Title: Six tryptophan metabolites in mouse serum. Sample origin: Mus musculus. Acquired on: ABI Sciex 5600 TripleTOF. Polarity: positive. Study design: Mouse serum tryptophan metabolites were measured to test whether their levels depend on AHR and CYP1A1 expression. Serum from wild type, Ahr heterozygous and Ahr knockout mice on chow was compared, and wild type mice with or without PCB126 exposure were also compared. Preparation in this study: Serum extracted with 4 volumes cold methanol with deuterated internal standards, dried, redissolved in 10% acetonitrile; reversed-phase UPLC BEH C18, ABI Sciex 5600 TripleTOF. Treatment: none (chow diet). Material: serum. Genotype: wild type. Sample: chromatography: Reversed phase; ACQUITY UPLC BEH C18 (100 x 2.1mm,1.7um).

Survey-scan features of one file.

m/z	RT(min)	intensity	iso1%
824.5456	16.53	1.3e3	68
650.4351	16.62	1.1e4	38
538.3832	16.62	4.4e3	-
355.2832	16.66	2.3e4	25
377.2646	16.66	1.3e4	21
337.2729	16.66	7.7e3	-
263.2357	16.66	6.1e3	-
672.4178	16.66	3.0e3	-
801.6816	16.71	1.7e3	-
823.5460	16.71	1.3e3	-
766.5490	16.75	6.1e3	-
767.5674	16.79	2.5e3	-
795.5698	16.79	2.0e3	-
784.5798	16.84	2.1e5	42
744.5504	16.84	1.9e4	47
367.1885	16.84	4.3e3	-
770.5671	16.84	3.9e3	-
369.1834	16.84	1.9e3	-
791.5431	16.84	1.8e3	-
443.3327	16.88	4.0e3	-
399.3073	16.88	2.8e3	-
706.4620	16.88	2.0e3	-
766.5599	17.01	4.4e3	-
708.5031	17.01	1.7e3	-
622.4066	17.01	1.4e3	-
538.3840	17.05	3.2e4	34
338.3406	17.14	4.9e4	25
256.2624	17.14	1.7e3	-
742.5713	17.14	1.4e3	-
385.1663	17.18	4.9e3	28
329.2464	17.22	9.1e4	28
311.2358	17.22	4.8e3	-
791.5583	17.22	2.0e3	-
767.5367	17.22	1.8e3	-
305.2460	17.22	1.6e3	-
754.5362	17.22	1.4e3	65
746.5598	17.27	3.0e3	-
822.5829	17.31	1.6e3	-
255.2312	17.35	1.6e4	17
237.2203	17.35	1.2e4	-
